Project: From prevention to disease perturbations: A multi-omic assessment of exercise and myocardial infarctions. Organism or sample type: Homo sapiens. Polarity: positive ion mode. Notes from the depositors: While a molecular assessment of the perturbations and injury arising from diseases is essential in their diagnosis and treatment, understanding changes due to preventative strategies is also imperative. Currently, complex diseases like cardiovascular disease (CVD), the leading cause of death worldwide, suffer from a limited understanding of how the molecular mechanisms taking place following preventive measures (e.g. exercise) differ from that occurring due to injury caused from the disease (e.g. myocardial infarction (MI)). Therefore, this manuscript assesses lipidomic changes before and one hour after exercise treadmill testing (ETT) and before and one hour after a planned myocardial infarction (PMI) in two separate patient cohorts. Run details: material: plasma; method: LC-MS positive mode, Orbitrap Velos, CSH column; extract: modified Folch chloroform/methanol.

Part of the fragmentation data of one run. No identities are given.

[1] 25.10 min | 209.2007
100.105	7
139.084	25
149.002	100
153.175	4
166.165	4
167.046	48
182.175	29
190.981	83

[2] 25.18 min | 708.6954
411.328	15
580.416	4
581.283	10
582.414	6
632.612	54
648.356	4
650.576	100
663.553	16
672.113	3
672.789	4
673.667	7
689.607	5
690.599	27
691.543	21

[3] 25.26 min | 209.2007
139.071	22
149.011	100
166.163	4
167.022	51
182.197	27
190.967	87

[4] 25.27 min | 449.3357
85.088	30
100.109	22
141.131	100
142.171	74
289.255	33
290.137	78
291.153	79
307.239	7
308.227	30
309.238	26
391.123	7
393.147	11
413.359	7
431.361	33

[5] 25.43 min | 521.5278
429.458	4
447.465	20
467.456	100
468.146	3

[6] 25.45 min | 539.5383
95.085	25
109.004	25
193.007	27
257.200	28
265.822	25
282.279	84
283.281	100
284.285	44
299.306	29
312.701	25
314.869	27
342.790	26
405.822	33
472.207	28

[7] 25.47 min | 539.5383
467.462	19
521.502	100
522.245	4

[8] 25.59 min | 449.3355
92.107	18
149.024	100
150.027	62
250.282	23
289.050	29
307.056	30
322.192	30
412.065	22

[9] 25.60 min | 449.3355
141.042	80
142.116	80
149.059	13
289.178	34
290.139	96
291.135	100
307.166	9
308.183	20
309.221	39
389.316	10
391.081	17
393.117	25
431.394	44
432.357	16

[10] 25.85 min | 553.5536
91.105	47
95.085	61
212.973	56
293.044	57
313.180	100
390.751	63
395.451	53
410.067	56

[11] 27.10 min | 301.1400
106.103	11
109.136	16
171.171	22
175.198	9
201.119	9
227.202	7
230.124	13
240.266	31
240.925	21
245.109	22
259.148	7
273.307	6
283.059	100
283.829	9

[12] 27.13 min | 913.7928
95.085	100
136.874	73
174.804	62
252.968	88
338.065	81
439.045	80
493.683	87
518.304	78
664.460	73
725.664	70
804.847	87

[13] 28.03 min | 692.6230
369.292	45
370.292	100
371.311	43
674.581	9
675.501	29

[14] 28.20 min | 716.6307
135.066	83
147.852	100
561.980	96

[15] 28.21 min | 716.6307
369.343	100
698.681	5
699.623	28

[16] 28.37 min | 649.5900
313.269	24
333.254	34
341.318	63
347.298	41
355.321	26
361.282	100
369.277	31
373.303	42
387.303	35
415.322	30
427.338	24
441.361	52
455.315	26
649.587	59

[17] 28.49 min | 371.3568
135.099	39
147.146	33
161.169	40
162.156	35
204.183	36
216.215	41
234.259	40
243.227	48
244.218	100
258.244	59
259.262	33
260.267	65
274.272	46
288.282	67

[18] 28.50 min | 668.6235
283.293	21
301.272	4
311.357	36
330.251	6
369.385	56
370.402	100
371.400	64
507.578	4
568.847	5
610.424	8
633.577	4
650.682	25
651.542	23
659.556	4

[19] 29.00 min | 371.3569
189.240	30
190.234	34
204.222	36
215.210	32
216.194	45
230.232	35
234.252	41
243.254	53
244.224	100
258.290	67
259.270	32
260.242	71
274.271	57
288.256	65

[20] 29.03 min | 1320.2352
1013.427	21
1038.153	21
1116.233	22
1166.340	29
1174.929	23
1260.296	39
1261.758	28
1266.765	25
1279.192	41
1282.867	33
1284.002	74
1302.126	100
1302.882	83
1304.278	24

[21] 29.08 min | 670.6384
283.214	10
302.369	14
303.214	100
369.326	31
371.455	35
479.450	10
555.405	10
610.486	19
612.318	8
634.364	11
635.607	11
652.415	52
653.545	59
660.776	9

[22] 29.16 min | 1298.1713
371.363	17
1044.020	38
1045.888	22
1063.851	19
1085.841	19
1166.995	24
1239.947	24
1248.513	16
1268.277	42
1269.225	16
1278.979	100
1279.938	70
1280.920	81
1282.075	84

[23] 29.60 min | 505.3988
266.990	16
337.250	17
370.741	20
388.933	20
420.017	17
445.039	35
445.940	34
447.117	54
463.047	15
486.536	23
487.449	89
488.392	56
496.199	22
497.044	100

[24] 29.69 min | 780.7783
311.287	18
339.344	46
353.344	15
367.344	70
381.314	13
395.400	71
409.424	12
423.403	88
437.435	16
451.448	100
465.471	19
479.463	75
493.501	14
507.562	27

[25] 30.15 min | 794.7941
325.292	39
339.308	15
353.323	67
367.345	15
381.330	36
409.442	24
423.395	34
437.451	18
451.519	65
465.524	25
479.446	100
493.469	28
507.523	53
535.660	13

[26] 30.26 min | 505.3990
174.147	13
420.000	11
421.048	11
422.934	15
429.199	14
437.111	10
445.199	37
446.211	30
447.138	58
486.476	11
487.289	49
488.299	32
496.774	100
497.413	25

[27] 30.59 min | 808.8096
353.407	14
367.364	58
381.445	8
395.382	37
409.476	7
423.419	70
451.476	76
465.457	17
479.498	100
493.552	21
507.539	61
535.639	10
749.675	9
808.821	9

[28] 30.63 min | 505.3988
329.343	9
388.923	20
390.133	9
420.136	24
421.074	12
423.239	11
444.395	10
445.283	23
445.984	9
447.091	15
487.395	47
488.440	11
496.916	83
505.395	100

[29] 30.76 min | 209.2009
100.139	5
139.129	25
148.995	100
153.199	4
167.051	45
182.196	24
191.034	78

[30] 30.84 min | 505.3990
252.986	12
329.243	18
387.052	15
388.999	30
420.839	13
437.084	17
445.370	32
447.105	69
469.352	21
486.563	22
487.428	40
488.302	36
496.745	100
497.526	20

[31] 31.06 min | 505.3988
329.089	13
365.176	14
389.250	12
420.047	20
420.863	14
423.010	15
445.199	49
447.210	27
448.182	17
461.385	15
487.286	64
488.178	20
496.834	100
497.458	58

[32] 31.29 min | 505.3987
174.133	12
329.257	15
386.990	11
419.926	19
420.845	20
445.166	40
445.989	11
447.081	35
461.063	12
487.097	32
487.741	21
488.444	22
497.022	81
505.395	100

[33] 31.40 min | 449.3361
141.108	51
142.101	34
143.103	12
289.363	26
290.187	48
291.168	65
308.135	13
309.155	15
389.082	22
391.094	17
393.083	11
407.197	11
431.267	28
449.333	100

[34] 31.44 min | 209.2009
100.140	6
139.109	21
149.011	100
153.202	3
167.048	50
191.000	80

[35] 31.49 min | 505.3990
341.159	14
371.003	13
389.116	18
419.873	21
420.823	28
422.927	19
445.079	35
447.026	56
463.040	15
486.426	18
487.268	50
488.208	32
496.810	100
497.430	35

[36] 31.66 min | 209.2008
139.107	19
148.956	100
153.147	3
166.967	50
182.158	23
190.987	77

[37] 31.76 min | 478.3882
95.907	5
102.129	5
104.992	6
119.115	6
128.954	13
132.826	5
138.997	5
167.993	100
195.009	5
277.216	5
298.363	5
418.771	6
419.138	7
460.235	11

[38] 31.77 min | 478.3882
168.092	15
393.037	23
394.030	11
397.037	10
411.229	14
417.705	12
418.494	19
419.265	19
420.411	34
421.340	11
435.443	13
446.294	18
460.323	100
461.281	46

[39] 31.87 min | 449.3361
99.137	31
141.065	78
142.184	75
143.144	14
289.107	32
290.154	100
291.210	89
307.134	21
308.288	38
309.191	36
389.163	15
391.085	24
393.064	17
431.270	41

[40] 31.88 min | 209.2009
100.133	6
139.131	27
149.049	100
167.030	55
182.210	30
190.998	87

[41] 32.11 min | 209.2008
100.097	6
139.141	29
149.043	100
152.147	3
153.167	4
167.012	56
182.210	23
191.029	87

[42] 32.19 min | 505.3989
329.218	13
389.172	10
419.668	18
423.012	18
445.031	39
446.000	23
447.255	39
461.778	9
463.033	8
469.260	14
486.371	9
487.348	55
488.462	23
497.049	100

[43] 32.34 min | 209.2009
100.125	6
139.115	28
149.016	100
153.052	4
166.199	4
167.057	52
182.185	31
190.964	81

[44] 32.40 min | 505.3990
253.087	14
329.165	20
377.757	20
379.027	13
389.145	19
420.071	19
422.982	15
429.274	13
445.096	32
446.060	28
447.159	70
487.354	60
488.384	22
497.023	100

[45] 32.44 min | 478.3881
94.952	6
128.953	11
162.166	5
167.993	100
206.866	5
256.212	6
387.933	6
398.851	6
417.454	7
460.233	9
467.828	7

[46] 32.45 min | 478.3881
391.371	12
392.762	20
397.148	18
404.116	10
411.284	19
415.212	12
418.249	24
419.120	19
420.061	30
420.974	25
433.262	13
460.287	100
461.354	56
478.392	56

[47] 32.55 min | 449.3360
85.087	29
100.123	13
141.114	51
142.137	43
289.068	28
290.167	59
291.181	56
308.191	14
309.297	19
380.976	12
389.167	13
391.013	13
431.182	23
449.330	100

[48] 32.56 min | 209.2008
100.095	7
139.064	21
149.005	100
152.138	4
153.127	3
167.042	45
182.191	23
190.985	77

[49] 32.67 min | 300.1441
69.028	29
99.006	65
106.093	63
125.095	31
137.015	36
141.173	52
167.919	41
189.191	41
210.949	48
228.014	84
238.098	41
241.027	100
245.155	41
282.192	53

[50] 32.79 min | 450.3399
122.883	58
170.832	64
209.196	90
305.016	64
337.233	100
415.240	64
432.154	83

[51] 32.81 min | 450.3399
142.177	18
292.234	25
334.038	30
363.411	15
364.984	34
386.878	22
390.212	38
391.238	100
392.112	28
392.855	28
406.167	18
408.121	24
432.111	67
433.248	41

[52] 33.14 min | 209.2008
139.104	24
149.003	100
167.014	49
182.208	26
190.971	91

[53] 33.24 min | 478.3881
128.953	14
131.946	6
145.910	6
159.902	6
167.993	100
267.306	5
460.234	11

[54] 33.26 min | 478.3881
168.066	15
319.942	11
393.067	38
411.146	27
418.236	33
419.136	16
420.068	21
433.358	19
441.869	12
442.788	11
447.427	23
459.658	14
460.316	100
461.296	47

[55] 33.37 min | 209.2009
100.105	6
139.112	30
149.014	100
152.174	4
153.168	4
166.988	48
182.179	31
191.031	81

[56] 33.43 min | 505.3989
329.273	14
388.681	16
419.974	21
420.885	13
423.491	15
445.129	39
446.086	15
447.125	43
448.043	17
469.380	14
487.340	42
488.388	32
496.274	11
497.059	100

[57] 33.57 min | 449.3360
99.112	19
141.124	54
289.248	20
290.147	50
291.219	49
308.211	20
309.260	18
363.989	7
389.099	13
391.168	15
393.127	9
431.199	21
432.232	8
449.342	100

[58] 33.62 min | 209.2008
139.132	30
148.979	100
152.201	4
153.142	4
167.029	52
190.999	89

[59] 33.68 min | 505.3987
329.376	12
384.246	13
387.080	12
388.978	14
419.946	22
420.810	11
436.970	11
445.259	33
446.295	21
447.154	32
449.309	11
469.344	13
487.421	38
496.955	100

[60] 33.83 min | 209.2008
139.109	22
149.034	100
153.186	3
167.015	48
182.218	25
191.085	74

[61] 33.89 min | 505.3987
282.294	8
387.023	16
389.737	13
420.338	9
420.993	18
423.044	12
437.281	8
445.093	47
445.935	15
447.005	35
447.974	11
487.253	31
488.352	18
497.034	100

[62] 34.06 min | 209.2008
139.059	21
149.014	100
153.166	4
166.981	46
182.172	18
190.988	84
